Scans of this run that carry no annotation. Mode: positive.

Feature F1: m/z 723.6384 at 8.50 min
425.4579 ... 47
493.5653 ... 67
511.4904 ... 81
549.5705 ... 56
563.5485 ... 146
581.5917 ... 99
687.7076 ... 354
688.7656 ... 88
705.5930 ... 1000
706.7465 ... 230

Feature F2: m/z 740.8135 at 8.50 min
511.5032 ... 110
517.5148 ... 92
563.6439 ... 133
581.4432 ... 228
682.6526 ... 91
683.6031 ... 87
687.6030 ... 356
705.6254 ... 619
723.0800 ... 138
723.7032 ... 1000

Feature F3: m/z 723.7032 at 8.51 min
511.4277 ... 63
545.5182 ... 38
563.6158 ... 115
567.4590 ... 39
581.6086 ... 84
669.6768 ... 48
687.6904 ... 264
703.7172 ... 70
705.6464 ... 1000
706.7792 ... 36

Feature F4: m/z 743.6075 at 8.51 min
563.5530 ... 140
581.4436 ... 200
683.5408 ... 119
687.6736 ... 279
688.6362 ... 144
705.6655 ... 469
706.6606 ... 291
723.5649 ... 1000
724.5962 ... 564
725.5822 ... 110

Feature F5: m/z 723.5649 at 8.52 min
493.4297 ... 102
511.4716 ... 137
549.5944 ... 56
563.5662 ... 146
581.5632 ... 144
582.4324 ... 61
687.6321 ... 328
688.7165 ... 147
705.6722 ... 1000
706.6710 ... 502

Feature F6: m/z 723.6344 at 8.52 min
511.3871 ... 119
545.5352 ... 62
563.4752 ... 173
581.6044 ... 93
669.7180 ... 57
687.6137 ... 352
688.6613 ... 125
704.2199 ... 202
705.5563 ... 1000
706.5853 ... 359

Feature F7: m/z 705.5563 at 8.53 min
511.4548 ... 66
545.3243 ... 56
551.3141 ... 54
563.5770 ... 91
600.0932 ... 104
618.2411 ... 83
669.8477 ... 67
685.8372 ... 120
687.5392 ... 1000
688.6354 ... 240

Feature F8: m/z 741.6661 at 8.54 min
511.4925 ... 97
529.4164 ... 121
563.4539 ... 120
581.4777 ... 199
683.5389 ... 97
687.7016 ... 313
705.6149 ... 452
706.6516 ... 121
723.5275 ... 1000
724.6226 ... 245

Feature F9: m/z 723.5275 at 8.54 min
225.1791 ... 53
545.7049 ... 50
563.5848 ... 117
567.4587 ... 58
581.5837 ... 102
687.4846 ... 272
688.6586 ... 80
705.0469 ... 169
705.6713 ... 1000
706.7722 ... 241

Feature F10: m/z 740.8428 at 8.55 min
225.2392 ... 113
511.4538 ... 68
529.4172 ... 85
545.5800 ... 68
563.5468 ... 128
581.4709 ... 193
682.6593 ... 112
687.6608 ... 313
705.6465 ... 497
723.6144 ... 1000

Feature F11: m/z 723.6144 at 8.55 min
373.4212 ... 32
511.5411 ... 89
545.3120 ... 33
563.6595 ... 119
567.5266 ... 34
581.5826 ... 57
687.6149 ... 307
703.6209 ... 40
705.7822 ... 1000
706.7661 ... 59

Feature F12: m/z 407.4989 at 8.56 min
133.1157 ... 601
177.1633 ... 175
213.0550 ... 58
221.2252 ... 77
239.1685 ... 1000
240.1959 ... 70
257.2483 ... 231
301.2665 ... 215
360.3322 ... 214
363.3788 ... 70

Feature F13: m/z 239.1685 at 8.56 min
133.0980 ... 1000
151.1873 ... 56
195.2359 ... 56
221.1300 ... 46

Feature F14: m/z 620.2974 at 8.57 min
326.9047 ... 64
345.1833 ... 92
412.8497 ... 62
431.2961 ... 65
498.8558 ... 125
517.1890 ... 177
518.3118 ... 40
584.9531 ... 97
603.1876 ... 1000
604.3273 ... 228

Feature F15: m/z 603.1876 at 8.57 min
155.1718 ... 100
240.9820 ... 183
326.9995 ... 349
345.1365 ... 399
412.7591 ... 430
431.2145 ... 354
498.1375 ... 106
498.9921 ... 607
517.1715 ... 1000
584.9991 ... 304

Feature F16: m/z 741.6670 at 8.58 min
225.2833 ... 132
517.5745 ... 75
529.5175 ... 118
563.5018 ... 152
581.4918 ... 232
687.6943 ... 294
705.6934 ... 519
706.7397 ... 142
723.5607 ... 1000
724.6478 ... 278

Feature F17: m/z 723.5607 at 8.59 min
511.5056 ... 76
545.4990 ... 55
563.5094 ... 102
567.5307 ... 59
581.6054 ... 142
669.5792 ... 42
687.7238 ... 304
703.5802 ... 45
705.6449 ... 1000
706.7766 ... 177

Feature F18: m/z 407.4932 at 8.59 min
89.0497 ... 259
133.1376 ... 689
177.1127 ... 211
221.1923 ... 87
239.1689 ... 1000
240.2379 ... 95
257.2063 ... 307
301.2314 ... 273
360.3764 ... 181
363.3913 ... 118

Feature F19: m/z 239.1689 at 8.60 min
89.0884 ... 250
133.1401 ... 1000
151.0772 ... 123
177.2026 ... 206
195.2398 ... 66
221.1591 ... 36

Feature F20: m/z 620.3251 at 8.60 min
326.9356 ... 70
345.1584 ... 101
412.8647 ... 89
431.2079 ... 67
498.8307 ... 124
517.2795 ... 192
518.2932 ... 48
584.9767 ... 85
603.1894 ... 1000
604.1907 ... 275

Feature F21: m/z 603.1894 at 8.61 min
155.1922 ... 94
240.8924 ... 183
327.0115 ... 365
345.2247 ... 331
412.9524 ... 417
431.2083 ... 268
498.8313 ... 597
517.2473 ... 1000
518.3639 ... 86
584.9379 ... 308

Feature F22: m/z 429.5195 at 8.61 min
215.2604 ... 1000
382.3421 ... 406
393.2934 ... 124
397.3957 ... 626
398.2794 ... 248
409.4703 ... 158
410.4213 ... 455
411.3543 ... 615
412.2780 ... 171
413.0877 ... 124

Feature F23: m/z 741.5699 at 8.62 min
511.5621 ... 91
529.3896 ... 100
563.4673 ... 151
581.4818 ... 198
683.5859 ... 104
687.6293 ... 281
705.5649 ... 495
706.6810 ... 95
723.6013 ... 1000
724.6574 ... 221

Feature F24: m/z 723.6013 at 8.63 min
225.1720 ... 46
493.3054 ... 45
511.4938 ... 114
563.6542 ... 142
567.5002 ... 41
581.5197 ... 53
687.6064 ... 315
688.7176 ... 57
705.7111 ... 1000
706.7659 ... 167

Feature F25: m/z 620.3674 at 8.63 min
327.1237 ... 57
345.1848 ... 93
413.0205 ... 56
431.1965 ... 69
498.9513 ... 106
517.2789 ... 174
518.3973 ... 47
585.0693 ... 88
603.1706 ... 1000
604.1736 ... 257

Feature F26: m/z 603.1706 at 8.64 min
155.1299 ... 86
241.0024 ... 167
259.0902 ... 87
326.9701 ... 381
345.1365 ... 403
412.8467 ... 438
431.1917 ... 363
498.9372 ... 617
517.2034 ... 1000
584.8878 ... 306

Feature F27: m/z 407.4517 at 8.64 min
89.0574 ... 219
177.1289 ... 165
213.1732 ... 71
221.2380 ... 100
239.1100 ... 1000
240.2232 ... 112
257.2660 ... 275
301.1893 ... 237
360.3793 ... 150
363.4390 ... 91

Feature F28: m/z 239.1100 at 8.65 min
87.0932 ... 30
89.1239 ... 875
151.1599 ... 212
152.0281 ... 36
177.0345 ... 1000
178.0621 ... 151
195.2435 ... 329
221.2712 ... 50

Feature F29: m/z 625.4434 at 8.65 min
281.2014 ... 139
367.2906 ... 745
368.2807 ... 143
453.3000 ... 686
454.2462 ... 154
539.3210 ... 1000
540.2742 ... 321
541.3963 ... 54
606.1587 ... 158
607.3311 ... 34

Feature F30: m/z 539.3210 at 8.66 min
281.2675 ... 592
282.0578 ... 27
283.0207 ... 47
367.3189 ... 860
368.2746 ... 300
453.2547 ... 1000
454.2981 ... 355

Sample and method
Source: Natrarchaeobius chitinivorans
Acquired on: LTQ XL
Setting: hypersaline lake isolate
Material: archaeal biomass lipid extract
Study: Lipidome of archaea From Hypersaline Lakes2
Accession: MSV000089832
